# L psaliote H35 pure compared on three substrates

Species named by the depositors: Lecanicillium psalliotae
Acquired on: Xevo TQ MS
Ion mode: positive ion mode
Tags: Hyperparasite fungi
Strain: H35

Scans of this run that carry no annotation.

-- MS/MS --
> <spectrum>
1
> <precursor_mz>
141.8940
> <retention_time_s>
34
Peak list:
60.9858	3230
99.9607	2339
100.9559	4551
101.0336	687
102.0136	10000
103.9532	2898
106.9033	407
108.9267	1144
124.9223	3889
126.0342	1042

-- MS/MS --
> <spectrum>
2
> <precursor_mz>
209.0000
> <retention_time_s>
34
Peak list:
84.9643	1459
87.9046	1270
97.9718	1171
104.9591	1561
114.9991	1416
116.9817	2783
126.0813	3855
135.0787	1512
136.9825	1805
138.9651	4534
150.9598	1040
150.9700	2035
152.9631	3708
152.9777	2050
153.0165	1171
156.9739	3562
166.9598	10000
167.9683	1066
169.0054	1309
171.0209	1367
173.0336	1025
190.9878	1854
192.0978	6104
192.9723	4050
194.1197	1561
194.9387	1122
194.9604	8511
207.1628	2637

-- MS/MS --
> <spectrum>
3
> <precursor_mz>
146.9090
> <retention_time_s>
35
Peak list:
78.9967	3552
86.0181	4573
88.9815	2925
89.9848	455
97.0056	433
102.0095	1512
118.0403	433
121.0585	802
127.9839	520
130.0080	10000
131.0074	953

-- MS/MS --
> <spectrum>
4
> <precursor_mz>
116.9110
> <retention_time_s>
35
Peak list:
59.0743	5762
60.9882	2155
78.9957	3052
102.0119	10000

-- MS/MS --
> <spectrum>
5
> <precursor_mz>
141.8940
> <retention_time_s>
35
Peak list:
60.9891	841
78.9938	529
100.9570	1483
101.9580	577
102.0128	10000
102.9536	986
103.9562	961
120.0215	2380
124.9200	2549
126.0333	481
128.0604	1202

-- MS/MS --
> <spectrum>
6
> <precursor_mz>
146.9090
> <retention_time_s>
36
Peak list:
78.9964	2629
86.0168	800
88.9789	1854
93.0163	515
126.9950	426
128.0613	426
130.0088	10000
131.0470	462

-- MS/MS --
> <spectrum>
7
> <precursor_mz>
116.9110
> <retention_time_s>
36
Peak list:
60.9866	7144
61.0109	10000
115.0543	7552

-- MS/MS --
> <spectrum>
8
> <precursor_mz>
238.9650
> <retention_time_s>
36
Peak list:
102.9489	9946
105.0727	3164
124.9313	2185
134.9729	10000
137.9307	2185
137.9661	3464
139.0239	4595
153.9885	2185
154.0028	2335
160.9599	2561
161.9264	6450
165.9862	2712
169.1252	2788
176.1530	3083
179.8900	2487
181.0320	2712
192.9856	9795
193.9865	2109
196.9568	2622
197.9263	2219
200.1987	3088
204.9373	3318
204.9496	7607
205.1406	3088
205.9560	2864
220.9876	2192
222.0251	3464
222.9634	5732

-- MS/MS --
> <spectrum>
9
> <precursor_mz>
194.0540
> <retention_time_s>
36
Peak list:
72.9372	2316
79.9463	519
81.9553	635
93.0145	1102
107.0515	595
108.9766	1154
110.9871	504
112.9734	533
113.9626	10000
114.9495	556
131.9711	481
132.9636	504
135.0384	1048
135.0485	1937
137.0213	1606
146.9742	572
152.9653	579
153.0084	805
154.0006	579
154.9767	785
154.9981	538
156.0196	504
162.9922	1065
163.0381	1718
164.9852	691
170.9908	542
179.9917	691
180.0244	1214

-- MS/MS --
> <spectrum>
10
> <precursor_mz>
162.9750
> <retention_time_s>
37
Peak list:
72.9868	490
74.9983	579
78.9973	4202
84.9280	777
86.0151	490
86.0207	569
88.9818	1407
92.0596	612
93.0121	10000
102.0118	1340
102.9990	3657
104.9928	523
109.0568	622
121.0040	1374
124.9624	949
130.0082	8766
131.0126	785
133.0172	655
133.9043	807
134.0324	1140
134.0392	503
135.0379	581
139.0317	687
142.9648	687
144.0243	7829
145.0125	720
145.0340	589
146.0657	589

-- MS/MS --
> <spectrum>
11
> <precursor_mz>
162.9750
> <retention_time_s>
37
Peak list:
59.0086	518
72.9880	518
78.9991	1750
79.0523	1036
80.0614	605
86.0163	806
88.9825	2321
90.9968	1981
93.0107	5334
95.9687	489
100.0341	489
102.0119	1238
102.9973	3139
111.0231	1584
114.0166	489
117.0673	541
121.0102	1843
121.0609	1497
124.9561	1889
130.0086	10000
131.0077	605
132.0899	777
133.0291	2361
135.0405	1871
142.9639	950
144.0145	1465
144.0232	6554
145.0116	1548

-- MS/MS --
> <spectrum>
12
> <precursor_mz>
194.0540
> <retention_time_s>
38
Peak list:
70.9545	1094
72.9381	3870
93.9526	1619
96.9588	890
108.9401	931
111.9661	1539
113.9615	10000
114.9663	3671
115.1015	890
124.9670	3602
124.9913	971
126.9853	2187
127.9908	2066
132.9675	2187
135.0454	1377
137.0095	1215
146.9720	1740
147.0107	1619
147.9732	971
152.9609	1175
153.9972	1134
154.9662	1013
154.9973	2295
155.0335	2754
161.0095	1013
163.0373	3158
164.0447	1659
164.9818	1292

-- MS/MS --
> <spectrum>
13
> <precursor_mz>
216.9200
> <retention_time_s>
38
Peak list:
88.9663	575
94.8987	1184
100.9651	539
102.0675	575
116.1031	676
124.8930	1082
133.9290	4766
134.9557	609
136.0056	659
138.9121	761
141.0099	1091
147.0078	846
149.0893	575
151.0030	541
154.9442	2249
159.0149	1384
160.9084	1268
166.9601	537
166.9960	795
168.9505	541
177.9516	541
178.0078	1421
179.0105	802
182.9370	1520
184.9535	10000
186.9690	2850
201.0467	1235
202.9649	3045

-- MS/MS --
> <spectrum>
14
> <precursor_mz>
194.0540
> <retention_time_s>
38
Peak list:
58.0698	625
72.9357	2474
78.9629	573
102.9763	451
104.9577	434
108.9766	918
111.9697	798
113.9639	10000
114.1517	555
118.9729	712
124.9694	798
126.9857	608
127.9897	729
131.9738	469
132.9667	1180
133.9191	710
135.0460	1510
136.9802	712
141.1070	434
141.1802	729
146.9803	928
154.9873	494
156.0207	559
163.0028	695
163.0388	1163
164.9778	555
164.9958	573
177.0150	660

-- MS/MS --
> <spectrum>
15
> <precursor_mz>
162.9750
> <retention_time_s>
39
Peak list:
68.0452	584
78.9980	5527
86.0209	2980
88.9785	3008
88.9861	2023
92.0281	676
93.0126	2663
100.0361	491
102.0110	584
102.9954	2274
111.0276	522
116.0282	922
118.0744	860
121.0083	907
122.0761	461
124.0646	891
124.9521	922
127.9763	430
130.0030	8872
130.0119	4399
133.0292	1812
135.0470	430
135.0782	539
144.0225	10000
147.0647	1320
148.0383	891
148.0736	491

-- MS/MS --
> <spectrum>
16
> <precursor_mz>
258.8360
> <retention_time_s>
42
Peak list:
99.0450	1036
100.0224	1036
120.9949	1235
126.8966	956
133.0008	10000
133.0111	1422
146.9829	1135
155.9221	797
170.9876	1691
173.1348	1016
173.9715	1758
173.9956	1514
174.0186	817
174.9093	1188
176.9543	737
179.9886	757
188.9117	2588
198.9881	876
203.0901	916
208.1908	1215
209.9123	995
211.9773	1473
216.9047	1055
225.0445	717
225.8606	2190
243.0803	1375

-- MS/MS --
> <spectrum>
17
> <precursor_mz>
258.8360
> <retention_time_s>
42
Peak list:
132.9966	8579
133.0069	10000
133.9805	2079
144.9217	2673
160.9127	3118
170.9745	2074
171.0179	1930
173.9596	2751
173.9686	3113
176.9287	2437
186.9069	2673
188.9081	2141
192.9766	2375
196.9729	2747
198.9374	2004
198.9853	8389
202.9314	8115
203.1094	3787
212.8786	3860
216.0463	2153
217.0408	4602
218.9396	4380
220.9296	2246
225.0771	5308
225.8672	3254
233.0318	2375
241.0651	4453
242.1350	2375

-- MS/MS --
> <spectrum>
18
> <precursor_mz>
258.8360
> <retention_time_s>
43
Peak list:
81.0657	537
84.9581	671
104.9719	978
118.0806	460
129.9603	479
130.9843	1707
133.0027	10000
134.0000	460
135.0001	900
170.0354	479
170.9390	594
174.0049	582
174.9016	537
176.9516	556
188.9086	1764
191.9844	556
195.9779	671
199.9017	479
200.0164	537
201.9302	633
217.9519	736
217.9679	1356
218.0128	1420
219.0121	618
219.0976	537
227.0779	940
231.0792	499
243.0916	614

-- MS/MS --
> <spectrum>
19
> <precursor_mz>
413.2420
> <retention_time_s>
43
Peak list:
72.0237	2467
143.1133	5700
149.0651	3179
172.9666	2082
186.0996	2467
244.0167	3617
260.8354	3727
263.8160	2082
281.2068	3125
289.1118	3125
290.8508	2097
292.8542	2795
297.9028	5425
303.3628	2082
328.8903	2082
330.7978	2577
334.3730	2740
334.8344	9377
338.9202	4165
348.8770	4989
353.2260	2740
355.2365	6421
366.2069	2740
367.2342	2137
395.0568	10000
396.1519	2082
396.2651	4403
397.2627	4209

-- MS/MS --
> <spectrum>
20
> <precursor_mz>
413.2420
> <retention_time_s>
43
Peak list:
218.2080	1896
260.8369	4502
288.9664	2963
296.3607	6163
312.7985	2133
324.8692	2014
325.0093	2251
326.7902	2125
329.1801	7465
330.1116	2543
332.8410	4335
334.8338	10000
335.0100	2014
335.2083	1955
336.9336	2251
338.2231	2133
338.9957	3851
339.8543	2488
349.0653	2904
350.0640	2725
355.2434	5094
356.2558	2666
363.8260	3318
371.8066	7643
372.8692	2488
395.0629	8708
396.2621	4661
396.2772	2024

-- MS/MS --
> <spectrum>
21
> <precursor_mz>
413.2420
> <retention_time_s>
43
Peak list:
245.8223	2539
248.8671	2614
265.0222	4077
288.8468	2614
290.8509	6198
301.1402	3768
308.8337	2692
309.3833	3230
310.8007	2539
311.1810	8153
312.8061	3845
325.7985	2539
326.8365	3613
327.2090	3613
330.8287	4700
333.1375	2769
334.8374	9074
350.8610	4691
351.9878	3308
353.2240	7742
355.2498	5077
356.8421	3153
369.0436	2846
375.0327	2539
379.1012	3539
392.3622	3845
396.2639	10000
397.2758	3539

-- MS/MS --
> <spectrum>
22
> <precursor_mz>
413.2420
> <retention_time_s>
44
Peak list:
226.0568	1418
246.8636	2268
260.8317	2462
260.8427	1826
260.9550	1205
263.0236	1914
264.0204	1205
267.2692	1170
268.1099	1382
283.8691	1595
291.8842	4680
301.1410	2530
303.8069	4680
318.8759	1276
328.2296	2268
334.8347	10000
349.0497	1631
349.0664	3084
351.3686	1347
353.2246	2216
354.2314	2445
354.8499	1205
355.2513	1678
368.2302	3321
372.1684	1305
395.0555	4749
395.2454	1205
396.2739	3131

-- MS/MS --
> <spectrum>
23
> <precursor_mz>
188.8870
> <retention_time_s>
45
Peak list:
67.0798	1086
72.9846	884
93.0142	3979
106.9919	7544
109.9460	1061
116.9756	10000
119.0415	935
121.0080	3992
131.9308	2729
140.9205	4922
140.9308	989
149.0061	942
150.9323	909
152.9434	935
156.9203	859
158.0051	1920
166.8893	2930
170.9370	2350

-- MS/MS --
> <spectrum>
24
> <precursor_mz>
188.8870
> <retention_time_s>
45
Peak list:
72.9871	1091
75.0025	992
78.9988	1572
79.9625	796
88.9854	687
93.0111	1536
106.9909	4304
106.9998	1009
116.9749	10000
118.0094	723
121.0022	759
130.0080	1465
135.9804	1664
138.9122	1266
140.9214	1520
140.9346	1973
142.9064	687
146.9725	579
149.0227	1041
154.9051	1375
156.9187	2179
156.9269	1168
158.0043	3201
158.1765	922
159.2018	561
168.9203	802
168.9348	1696
170.9387	2654

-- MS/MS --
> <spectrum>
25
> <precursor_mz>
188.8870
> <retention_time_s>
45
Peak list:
72.9883	877
93.0671	428
97.9687	1048
106.9924	5840
109.9415	829
113.9628	428
116.9761	10000
121.0079	3635
124.8943	1133
132.9845	1176
138.9000	530
138.9103	2357
140.9287	6133
146.9896	770
147.0793	491
149.0184	1091
150.9671	513
154.9025	633
155.9770	532
156.1396	877
156.9213	920
158.0068	4629
158.0429	492
168.9202	1123
170.9365	3806
172.0154	791
173.0399	449
174.1427	1797

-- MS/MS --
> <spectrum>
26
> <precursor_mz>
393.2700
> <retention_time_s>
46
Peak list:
165.0205	3066
227.0689	2533
245.9685	2000
258.9480	3000
276.8780	7533
279.8567	2067
283.8760	2601
289.8858	5799
289.9312	3266
290.8423	2867
290.8669	2601
292.9196	2467
300.8393	2267
303.1884	2533
306.8755	2401
309.1495	2267
311.1518	2397
311.1701	10000
312.8215	2333
321.3352	4399
324.8232	8130
334.8343	9798
338.9228	4201
338.9451	2733
347.1463	2067
349.1969	5202
350.8477	3933
350.8784	5000

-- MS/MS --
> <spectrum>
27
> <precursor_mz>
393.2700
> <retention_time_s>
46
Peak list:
150.0929	3785
193.0098	4660
195.0812	7086
232.8866	6215
261.2999	5145
264.9909	5557
266.9106	4563
276.8830	7086
281.0956	3883
281.1629	4563
281.8896	4273
284.8227	5340
285.2528	3496
290.8434	10000
303.1944	5535
303.8392	4660
305.2343	6507
306.8076	3785
311.1654	8074
327.8908	5340
334.8318	6923
338.9400	5437
349.0652	8930
349.1819	3785
350.8863	5437
351.0691	8055
353.2236	5922
353.9795	5242

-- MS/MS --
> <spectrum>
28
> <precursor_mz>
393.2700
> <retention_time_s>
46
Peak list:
156.8949	3955
158.9970	3048
218.8594	1644
238.0109	1644
261.8977	1777
279.1176	4215
282.3459	1689
282.9225	2667
284.8401	1734
290.8543	1374
291.8748	1511
293.8220	1734
301.8343	1378
303.1981	1417
307.1532	1689
308.1731	1600
309.1528	1467
311.1590	5202
311.1766	5559
312.1651	2222
313.1011	1467
314.3865	1955
334.8328	2949
334.8517	1451
338.9277	10000
350.8795	3599
353.1704	2488
364.4249	2001

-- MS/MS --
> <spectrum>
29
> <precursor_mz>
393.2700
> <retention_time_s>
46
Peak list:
163.0717	2568
191.9479	4437
220.8585	2881
259.8486	3268
260.8259	4671
268.9883	2724
278.8825	3968
281.1011	6693
294.1754	2803
303.1878	2460
306.9414	5683
307.1216	2414
309.1514	3112
310.1457	3659
310.1754	3503
311.1658	5996
313.0615	2490
334.0258	3112
334.8346	10000
338.9355	6431
349.0289	2414
349.0580	3190
350.8762	3581
351.0635	3346
351.8530	2959
352.8773	4749
353.0035	2490
353.1852	4202

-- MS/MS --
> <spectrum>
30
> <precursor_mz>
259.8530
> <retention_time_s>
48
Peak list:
60.0045	1171
109.9674	771
112.9257	886
133.0013	8667
134.0035	2450
136.9238	1371
137.1339	1743
138.0037	800
143.0290	1743
143.9511	1343
160.9104	1000
160.9678	1312
176.0696	1028
195.1117	886
202.9911	1458
203.8101	857
204.9498	10000
217.9822	928
217.9925	1622
220.9245	2869
220.9539	989
220.9723	811
222.9667	1324
225.0738	1200
226.9828	857
243.0836	1400
243.8837	1943
244.9801	972

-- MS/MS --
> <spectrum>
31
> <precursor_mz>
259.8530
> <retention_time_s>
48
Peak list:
107.0835	934
132.9384	828
133.0025	10000
137.9583	3123
150.9129	3843
171.0660	1628
173.9680	2563
175.0137	731
176.9331	762
176.9485	762
176.9600	1282
176.9836	1255
177.9275	828
190.9315	859
204.9465	3284
212.9636	747
217.9603	1761
218.9677	1014
219.0130	854
222.9596	2788
222.9704	1479
226.1049	2937
227.0890	908
236.9422	1282
242.1285	934
243.0799	1735
245.1096	1361
259.8523	1201

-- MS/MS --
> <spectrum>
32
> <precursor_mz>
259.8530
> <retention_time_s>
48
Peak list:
100.0245	630
131.9270	2971
133.0018	10000
134.0113	679
137.0286	679
138.9677	636
156.9546	637
158.0764	594
160.9613	2888
174.0175	764
177.9485	679
180.9586	3604
182.9324	1019
196.9504	2484
199.0507	1083
204.9499	5483
217.0528	679
217.9603	892
219.9908	1252
221.1093	955
221.9865	2292
223.9894	594
225.0658	1125
225.8579	850
225.8686	700
243.0302	658
243.0697	1611
243.1361	944

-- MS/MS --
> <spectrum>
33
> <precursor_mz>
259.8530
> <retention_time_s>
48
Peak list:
59.9996	975
128.9420	501
133.0011	10000
133.0740	543
134.9956	836
137.9625	863
160.9167	1114
160.9586	738
173.9718	739
173.9988	1573
175.0637	446
178.9214	1713
187.0040	597
188.9092	613
196.0522	766
201.9127	749
201.9244	886
204.9492	4924
220.9372	858
220.9563	422
221.9884	905
222.0392	738
222.9618	1747
225.8708	654
243.0834	1421
243.1137	836
244.8915	752
245.0984	417

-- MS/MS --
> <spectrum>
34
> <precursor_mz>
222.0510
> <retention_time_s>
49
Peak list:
97.9689	10000
113.9623	905
137.9617	651
141.9582	4197
142.9589	495
163.0356	421
183.9327	638

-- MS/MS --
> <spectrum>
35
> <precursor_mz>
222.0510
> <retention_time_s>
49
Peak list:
97.9684	10000
98.9735	529
113.9631	1131
135.0427	473
137.9651	426
138.9700	649
141.9578	3662
142.9067	609
160.9614	906
162.0695	443
163.0387	1292
183.9334	640
204.9512	516
206.0567	409

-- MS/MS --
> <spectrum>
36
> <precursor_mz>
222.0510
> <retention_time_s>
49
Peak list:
56.9419	607
95.9726	684
97.9694	10000
98.9714	665
100.9318	606
113.9629	867
137.9633	911
141.9569	4043
142.9050	1205
160.9665	450
162.0184	487
163.0378	1050
165.0526	781
204.9504	1378
206.0066	705
207.0312	511

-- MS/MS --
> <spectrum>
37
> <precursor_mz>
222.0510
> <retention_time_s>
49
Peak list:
97.9693	10000
100.9309	639
113.9639	1242
137.9674	750
141.9592	4368
160.9397	695
163.0355	1321
163.0455	604
183.9310	754

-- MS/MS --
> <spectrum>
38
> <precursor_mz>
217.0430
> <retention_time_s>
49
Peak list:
73.0141	3210
92.0483	2791
92.8976	1611
93.9027	1629
126.9116	3881
133.9301	10000
134.9614	2159
137.9884	1954
141.0074	1854
142.9066	3711
148.9950	4606
149.0734	1489
155.9146	1908
160.0026	1721
177.1701	1489
178.0132	2133
178.0232	2055
178.9241	2094
178.9545	1675
183.9366	1814
184.0050	2420
189.0239	2605
196.8722	1675
199.0954	3210

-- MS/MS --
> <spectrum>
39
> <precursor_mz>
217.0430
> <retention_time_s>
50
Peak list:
81.0711	4423
128.9441	1129
133.9203	3337
133.9312	3425
135.0115	4188
135.9850	1977
141.0072	2682
148.1521	1930
150.9699	1031
152.9990	1600
157.0755	1217
161.0078	4895
164.0900	1119
174.9323	1177
174.9516	3389
176.0267	1459
176.9626	5837
177.1203	1318
178.0138	4188
178.9280	1318
178.9928	1600
183.9281	1459
185.0419	1695
190.0836	3954
191.0983	1271
191.1175	1695
201.0480	10000
212.8475	1411

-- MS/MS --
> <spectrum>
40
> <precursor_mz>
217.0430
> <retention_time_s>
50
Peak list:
92.8997	2454
92.9074	1728
130.0064	1425
133.9252	8550
135.9277	3135
136.9184	2292
137.9206	1497
137.9915	5775
141.0091	10000
148.0395	2560
154.9104	2351
155.0691	2638
156.0430	2130
157.0213	6202
160.9122	2709
160.9749	4349
173.1784	1853
176.9731	1711
178.0180	3849
181.0027	5986
181.0493	3706
182.0199	1995
183.9319	1987
193.0680	4420
200.0284	1639
201.0479	9312
202.0401	4562
204.0881	2709

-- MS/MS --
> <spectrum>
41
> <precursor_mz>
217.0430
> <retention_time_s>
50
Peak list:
96.9588	2519
101.0247	1519
131.0081	1519
131.0284	1575
133.9175	9735
133.9292	5253
134.9294	3318
135.1137	1912
135.9301	2475
141.0070	4444
142.9104	1696
147.1209	1912
155.0650	2250
156.9217	2924
157.9971	1631
164.1035	3654
165.1602	2812
165.9201	1462
169.9427	2812
177.0201	4219
178.1006	3994
178.9222	2363
183.9237	1744
184.0493	1575
191.1050	1682
192.1804	1799
201.0494	10000
204.0727	1856

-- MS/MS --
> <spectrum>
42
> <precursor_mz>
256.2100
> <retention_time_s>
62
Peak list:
60.0031	1572
66.0680	1653
114.1553	1355
133.0034	10000
158.1661	1734
173.9612	3224
174.0256	1328
176.9285	1436
188.9044	1084
196.8990	3649
197.0737	2250
199.0139	1165
202.9117	1925
221.1313	1599
239.8438	1084

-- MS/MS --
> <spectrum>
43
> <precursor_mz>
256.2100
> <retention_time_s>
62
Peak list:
104.9608	1249
112.9911	602
133.0034	10000
140.9522	856
140.9868	528
148.9818	832
168.9529	602
173.9649	2914
174.9084	625
174.9426	532
176.9262	644
177.9857	717
179.9164	693
182.9140	786
194.9137	855
195.9995	509
196.9198	509
197.8614	717
198.0369	856
198.9923	648
199.0196	714
209.1280	763
215.8892	1156
217.0001	671
217.9950	578
218.1310	717
239.8980	763
241.0903	925

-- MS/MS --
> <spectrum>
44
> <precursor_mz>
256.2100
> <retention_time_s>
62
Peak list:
120.0821	1817
133.0016	10000
134.9685	3271
137.9674	1505
139.9821	3840
159.1157	3271
160.9174	1238
168.9575	1705
173.0088	1370
173.9576	3325
173.9698	1453
174.0173	1817
174.9284	2024
174.9917	1609
176.9354	1986
188.9333	2802
196.8996	2854
197.0370	3375
198.8908	1609
199.0660	2076
210.0679	1194
213.1300	1349
214.2168	1349
215.9575	1194
217.9644	3588
219.0575	1349
239.9985	1246
241.0666	1298

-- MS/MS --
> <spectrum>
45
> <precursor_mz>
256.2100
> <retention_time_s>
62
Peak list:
79.0578	845
132.9350	732
132.9746	1183
132.9907	2478
133.0033	10000
137.9753	1071
143.8562	1887
157.0963	930
163.9604	873
168.9155	1071
168.9503	1635
173.9674	1014
174.0009	1437
176.9267	1578
186.1873	1493
191.1803	1549
194.9753	2395
196.9013	726
198.9347	1042
211.0104	760
214.9218	1508
215.0103	732
216.0126	845
216.0508	1014
220.9153	817
238.9990	982
239.0978	732
240.0807	1578

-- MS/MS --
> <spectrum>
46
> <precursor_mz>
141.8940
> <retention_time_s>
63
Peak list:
60.9818	401
60.9881	1949
100.9558	1161
102.0129	10000
117.0718	437
120.0225	776

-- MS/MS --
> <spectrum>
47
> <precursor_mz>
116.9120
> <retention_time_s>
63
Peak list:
60.9841	10000
60.9920	7665
78.9955	8169
91.0589	4858
102.0133	9230

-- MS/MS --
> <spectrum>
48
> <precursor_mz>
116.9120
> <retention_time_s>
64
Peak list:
59.0746	1836
77.0416	859
102.0152	10000
103.0164	1020

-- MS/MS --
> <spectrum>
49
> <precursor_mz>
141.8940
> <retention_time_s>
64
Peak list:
60.9857	1331
102.0123	10000
120.0185	494
121.0175	1051

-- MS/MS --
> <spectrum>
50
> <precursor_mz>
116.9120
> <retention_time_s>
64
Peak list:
78.9974	1005
102.0128	10000
115.0506	1164

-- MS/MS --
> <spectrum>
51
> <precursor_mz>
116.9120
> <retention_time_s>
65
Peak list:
60.9956	1072
73.0067	1119
78.9967	878
91.0530	2854
92.0558	1259
102.0130	10000
